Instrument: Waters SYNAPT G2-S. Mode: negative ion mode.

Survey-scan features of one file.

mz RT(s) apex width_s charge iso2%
690.818 620 2.7e2 76 - -
179.054 620 2.7e2 98 - -
807.720 620 2.2e2 48 - -
637.808 620 2.2e2 48 - -
847.637 620 2.0e2 36 - -
280.895 623 4.9e2 61 - -
238.812 623 3.3e2 85 - -
632.722 623 2.4e2 32 - -
674.687 623 1.8e2 23 - -
848.707 628 3.8e2 96 - -
532.783 628 3.4e2 32 - -
118.930 628 3.0e2 109 - -
151.012 628 2.9e2 157 - -
800.700 628 2.7e2 52 - -
263.958 628 2.2e2 73 - -
142.996 628 2.1e2 65 - -
328.899 628 2.0e2 60 - -
231.929 628 2.0e2 32 - -
838.677 632 5.0e2 32 - -
469.890 632 2.9e2 149 - -
324.889 632 2.8e2 25 - -
544.815 635 3.5e2 149 - -
134.061 635 3.2e2 76 - -
237.943 640 4.6e2 73 - -
789.755 640 4.2e2 53 - -
528.845 640 2.6e2 32 - -
590.736 640 2.1e2 48 - -
298.154 648 8.5e2 28 - -
317.949 648 3.6e2 101 - -
680.789 648 3.2e2 43 - -
114.949 648 2.8e2 162 - -
410.857 648 2.8e2 20 - -
688.818 651 1.1e3 53 - -
736.744 651 6.1e2 16 - -
408.845 651 3.4e2 84 - -
766.751 651 2.5e2 32 - -
602.761 656 4.2e2 73 - -
142.928 656 4.1e2 104 - -
746.779 656 3.8e2 76 - -
660.724 656 3.3e2 20 - -
184.863 656 2.0e2 28 - -
129.928 660 2.8e2 141 - -
365.134 660 2.5e2 28 - -
354.836 660 2.2e2 45 - -
837.675 660 2.2e2 28 - -
329.806 660 1.8e2 25 - -
470.886 663 3.5e2 33 - -
340.860 663 3.3e2 93 - -
658.728 663 3.2e2 44 - -
464.790 663 2.2e2 28 - -
833.706 663 1.6e2 40 - -
822.697 668 5.4e2 33 - -
417.880 668 3.6e2 40 - -
145.931 668 3.5e2 40 - -
100.925 668 3.1e2 28 - -
718.681 668 2.7e2 20 - -
674.697 668 2.7e2 51 - -
784.664 668 2.7e2 137 - -
146.936 668 2.5e2 25 - -
842.768 668 2.4e2 53 - -
653.785 668 2.2e2 53 - -
757.806 668 2.1e2 36 - -
185.005 668 1.8e2 73 - -
836.681 671 3.9e2 25 - -
432.838 671 3.5e2 36 - -
128.035 671 3.2e2 48 - -
832.718 671 2.6e2 28 - -
730.708 671 2.6e2 53 - -
510.873 671 2.3e2 41 - -
841.701 671 1.5e2 40 - -
606.854 671 1.3e2 28 - -
841.768 671 1.3e2 25 - -
402.902 676 4.1e2 101 - -
612.804 676 3.5e2 68 - -
832.690 676 1.6e2 28 - -
266.931 679 4.1e2 121 - -
839.710 679 3.7e2 41 - -
265.936 679 3.4e2 105 - -
165.041 679 3.0e2 129 - -
442.888 679 2.0e2 16 - -
669.756 679 1.8e2 35 - -
494.815 679 1.7e2 33 - -
144.045 679 1.5e2 36 - -
642.751 684 7.9e2 172 - -
338.863 684 6.3e2 149 - -
752.718 684 6.1e2 32 - -
807.725 684 2.7e2 20 - -
181.975 684 2.5e2 124 - -
585.805 684 1.9e2 28 - -
592.742 684 1.6e2 40 - -
381.226 688 1.3e3 32 - -
448.824 688 7.0e2 20 - -
383.184 688 5.2e2 109 - -
239.065 688 3.2e2 172 - -
742.682 688 2.9e2 99 - -
537.882 688 2.2e2 33 - -
256.900 691 4.5e2 161 - -
848.696 691 3.6e2 16 - -
172.940 691 2.0e2 73 - -
141.923 696 4.3e2 129 - -
660.719 696 3.6e2 56 - -
744.680 696 3.4e2 149 - -
616.745 696 3.3e2 104 - -
538.872 696 2.8e2 56 - -
590.730 696 1.8e2 36 - -
825.697 696 1.5e2 25 - -
181.991 699 5.0e2 112 - -
270.877 699 5.0e2 96 - -
506.776 699 4.4e2 61 - -
154.946 699 4.2e2 88 - -
271.061 699 3.7e2 132 - -
847.704 699 2.8e2 56 - -
786.664 699 2.3e2 104 - -
668.750 704 1.2e3 160 - -
532.785 704 3.9e2 92 - -
576.765 704 3.8e2 36 - -
773.781 704 2.3e2 127 - -
126.933 704 2.0e2 44 - -
840.715 704 1.9e2 64 - -
758.802 704 1.7e2 44 - -
848.706 708 6.0e2 33 - -
534.781 708 2.6e2 104 - -
768.685 712 6.3e2 56 - -
502.831 712 5.8e2 41 - -
448.818 712 4.8e2 25 - -
753.713 712 2.9e2 56 - -
191.018 712 2.7e2 33 - -
402.906 712 2.6e2 88 - -
828.684 712 1.4e2 40 - -
389.156 716 6.4e2 32 - -
700.698 716 4.3e2 73 - -
590.737 716 3.7e2 48 - -
213.036 716 3.4e2 97 - -
846.627 716 3.3e2 43 - -
585.793 716 2.2e2 44 - -
602.777 716 1.9e2 36 - -
841.688 716 1.8e2 23 - -
518.806 719 5.3e2 144 - -
501.836 719 3.4e2 60 - -
311.196 719 3.2e2 43 - -
392.872 719 2.9e2 173 - -
508.777 719 2.4e2 56 - -
634.718 719 2.1e2 36 - -
212.921 719 1.7e2 56 - -
836.679 724 4.2e2 25 - -
684.712 724 3.6e2 23 - -
616.746 724 2.6e2 40 - -
798.688 724 2.4e2 56 - -
723.769 724 1.9e2 56 - -
826.642 727 3.9e2 77 - -
380.835 727 2.9e2 56 - -
646.752 727 2.0e2 77 - -
849.673 727 1.7e2 28 - -
422.820 732 5.1e2 51 - -
658.724 732 5.0e2 40 - -
828.641 732 3.9e2 81 - -
674.695 732 3.5e2 92 - -
349.894 732 3.1e2 132 - -
800.709 732 2.7e2 56 - -
179.053 732 2.3e2 53 - -
165.978 732 1.9e2 56 - -
684.726 736 7.2e2 91 - -
834.721 736 3.0e2 41 - -
808.720 736 2.7e2 32 - -
144.044 736 1.5e2 23 - -
196.946 740 1.5e3 193 - -
710.726 740 5.0e2 36 - -
182.920 740 4.0e2 81 - -
146.922 740 3.5e2 68 - -
576.757 740 3.0e2 20 - -
172.940 740 2.0e2 33 - -
601.759 740 1.8e2 44 - -
364.864 744 1.5e3 124 - -
726.709 744 6.2e2 121 - -
721.765 744 4.1e2 45 - -
424.817 744 3.3e2 60 - -
258.912 744 2.8e2 20 - -
676.694 744 2.3e2 48 - -
818.683 744 2.1e2 20 - -
356.831 744 1.5e2 28 - -
838.669 747 5.5e2 77 - -
632.719 747 2.4e2 33 - -
662.721 747 1.6e2 44 - -
313.162 752 9.8e2 48 1 -
448.821 752 6.7e2 65 - -
754.760 752 2.8e2 45 - -
826.717 752 2.3e2 25 - -
460.854 752 2.1e2 28 - -
137.891 752 1.9e2 28 - -
558.792 756 9.1e2 109 - -
279.160 756 8.8e2 32 - -
254.903 756 8.2e2 152 - -
706.793 756 4.9e2 177 - -
125.929 756 4.4e2 229 - -
366.863 756 3.6e2 104 - -
187.096 756 3.3e2 69 - -
728.701 756 3.3e2 48 - -
754.700 756 3.2e2 36 - -
836.707 756 2.2e2 36 - -
185.006 756 2.2e2 69 - -
101.941 756 2.0e2 20 - -
508.780 756 1.8e2 32 - -
490.806 760 7.6e2 84 - -
183.012 760 5.7e2 53 - -
602.766 760 5.2e2 56 - -
574.765 760 5.0e2 177 - -
532.784 760 4.8e2 40 - -
686.723 760 4.3e2 116 - -
121.029 760 4.0e2 96 - -
280.164 760 3.0e2 28 - -
311.198 760 2.8e2 48 - -
782.724 760 2.5e2 40 - -
349.008 760 2.1e2 71 - -
752.711 764 1.0e3 109 - -
406.847 764 7.7e2 104 - -
812.662 764 5.9e2 64 - -
282.903 764 5.3e2 48 - -
700.707 764 3.0e2 45 - -
129.928 764 2.7e2 36 - -
233.971 764 2.6e2 71 - -
718.679 764 2.6e2 48 - -
534.780 764 2.4e2 23 - -
592.735 764 2.1e2 84 - -
379.150 768 1.2e3 73 1 -
322.889 768 9.4e2 233 - -
425.250 768 7.0e2 36 - -
434.848 768 4.7e2 157 - -
220.952 768 4.1e2 192 - -
838.681 768 3.3e2 40 - -
821.703 768 3.2e2 136 - -
756.709 768 2.4e2 40 - -
296.879 772 5.1e2 96 - -
585.793 772 3.1e2 28 - -
450.824 772 2.8e2 33 - -
132.900 772 2.0e2 36 - -
365.881 772 2.0e2 25 - -
360.970 772 1.8e2 36 - -
350.889 775 7.1e2 88 - -
138.019 775 5.8e2 56 - -
395.124 775 4.0e2 36 - -
569.827 775 3.7e2 48 - -
770.683 775 3.3e2 48 - -
702.702 775 3.0e2 28 - -
730.708 775 3.0e2 41 - -
272.874 775 2.6e2 76 - -
808.690 775 2.5e2 40 - -
618.745 775 2.4e2 45 - -
590.741 775 2.2e2 25 - -
837.665 775 2.1e2 40 - -
798.733 775 2.0e2 36 - -
157.011 780 6.0e2 136 - -
209.078 780 3.7e2 93 - -
196.022 780 3.7e2 85 - -
491.350 780 2.6e2 64 - -
660.721 784 4.0e2 36 - -
826.639 784 4.0e2 20 - -
686.730 784 3.5e2 28 - -
354.835 784 3.4e2 28 - -
808.726 784 2.2e2 25 - -
600.766 788 1.1e3 41 - -
836.668 788 9.3e2 84 - -
710.736 788 7.4e2 60 - -
796.692 788 6.7e2 45 - -
532.778 788 6.3e2 32 - -
476.829 788 6.1e2 48 - -
145.923 788 6.0e2 56 - -
810.669 788 5.9e2 53 - -
754.713 788 5.5e2 137 - -
644.749 788 5.2e2 134 - -
628.774 788 5.0e2 56 - -
742.683 788 4.5e2 64 - -
506.780 788 4.1e2 45 - -
292.983 788 3.9e2 48 - -
337.199 788 2.6e2 21 - -
753.719 788 1.9e2 28 - -
714.738 788 1.7e2 49 - -
432.849 792 2.2e3 152 - -
736.738 792 2.1e3 109 1 54
280.905 792 2.0e3 132 - -
820.697 792 2.0e3 101 1 59
128.959 792 1.7e3 144 - -
516.808 792 1.6e3 160 - -
668.753 792 1.5e3 68 - -
778.722 792 1.2e3 32 1 51
321.206 792 1.1e3 53 - -
570.819 792 9.6e2 28 - -
502.834 792 7.9e2 124 - -
794.694 792 7.3e2 53 - -
560.790 792 5.1e2 85 - -
847.705 792 5.0e2 33 - -
812.671 792 4.4e2 36 - -
324.886 792 4.4e2 93 - -
180.922 792 3.9e2 89 - -
781.762 792 3.6e2 17 - -
340.860 792 3.6e2 40 - -
824.691 792 3.0e2 97 - -
656.777 792 2.7e2 33 - -
814.671 792 2.4e2 106 - -
830.689 792 2.3e2 36 - -
830.731 797 1.8e3 15 1 -
638.804 797 1.5e3 17 - -
694.763 797 1.2e3 17 - -
746.773 797 1.2e3 15 - -
722.763 797 1.1e3 17 - -
610.803 797 9.8e2 28 - -
848.750 797 9.7e2 12 - -
690.819 797 8.8e2 20 - -
374.901 797 8.8e2 15 - -
474.833 797 8.7e2 108 - -
458.859 797 7.6e2 24 - -
240.926 797 5.5e2 35 - -
806.771 797 4.6e2 32 - -
780.765 797 3.8e2 20 - -
841.684 797 3.2e2 24 - -
809.742 797 2.8e2 53 - -
307.191 797 2.8e2 63 - -
233.153 797 2.4e2 17 - -
847.723 797 2.1e2 45 - -
306.915 800 1.8e3 15 - -
238.929 800 1.6e3 245 - -
678.788 800 1.2e3 15 - -
594.830 800 1.2e3 12 - -
526.843 800 1.1e3 15 - -
542.818 800 9.5e2 72 - -
818.733 800 3.3e2 28 - -
172.941 800 1.9e2 24 - -
325.179 804 2.1e3 25 - -
328.898 804 1.8e3 37 - -
293.175 804 1.4e3 133 - -
129.975 804 1.0e3 53 - -
326.898 804 1.0e3 45 - -
146.922 804 1.0e3 28 - -
102.933 804 5.3e2 28 - -
194.904 809 2.1e3 36 - -
132.867 809 2.1e3 17 - -
102.948 809 1.3e3 33 - -
136.862 809 8.7e2 25 - -
353.195 809 8.2e2 13 - -
114.934 812 1.2e3 12 - -
118.928 812 1.0e3 16 - -
184.875 812 8.3e2 21 - -
166.923 812 7.3e2 16 - -
170.832 812 5.9e2 16 - -
238.074 812 5.6e2 23 - -
231.869 812 4.2e2 20 - -
186.872 812 3.1e2 25 - -
281.617 817 1.3e3 16 - -
168.988 817 8.5e2 25 - -
149.993 817 7.8e2 28 - -
225.895 817 7.5e2 31 - -
185.883 817 7.3e2 40 - -
229.872 817 7.2e2 51 - -
584.221 817 5.6e2 20 - -
224.561 817 4.7e2 20 - -
215.867 817 4.2e2 23 - -
486.777 817 2.6e2 28 - -
190.927 820 2.0e3 33 - -
146.937 820 1.6e3 49 - -
143.935 820 1.3e3 33 - -
307.852 820 1.3e3 28 - -
365.879 820 1.1e3 51 - -
246.072 820 9.7e2 16 - -
482.803 820 9.3e2 23 - -
217.860 820 8.8e2 31 - -
150.915 820 8.6e2 41 - -
261.848 820 7.3e2 20 - -
206.971 820 6.9e2 48 - -
498.774 820 5.7e2 12 - -
191.933 820 5.1e2 41 - -
279.853 820 4.7e2 28 - -
342.820 820 4.7e2 25 - -
506.758 820 3.2e2 23 - -
452.806 820 2.8e2 28 - -
261.869 820 2.2e2 28 - -
492.762 820 1.9e2 28 - -
379.816 820 1.9e2 36 - -
221.875 820 1.6e2 43 - -
262.856 825 2.3e3 28 - -
350.854 825 1.0e3 28 - -
149.907 825 9.9e2 48 - -
263.863 825 9.0e2 33 - -
294.827 825 8.6e2 36 - -
291.880 825 8.5e2 48 - -
278.850 825 8.3e2 31 - -
323.851 825 7.9e2 31 - -
218.866 825 7.4e2 25 - -
233.929 825 5.4e2 44 - -
418.838 825 5.4e2 36 - -
359.868 825 5.0e2 43 - -
196.912 825 4.9e2 36 - -
290.883 825 4.7e2 20 - -
388.797 825 4.6e2 20 - -
354.830 825 4.5e2 28 - -
357.824 825 4.2e2 28 - -
260.860 825 4.2e2 15 - -
537.761 825 4.2e2 28 - -
162.932 825 3.9e2 33 - -
152.922 825 3.9e2 36 - -
205.933 825 3.8e2 31 - -
340.830 825 3.8e2 52 - -
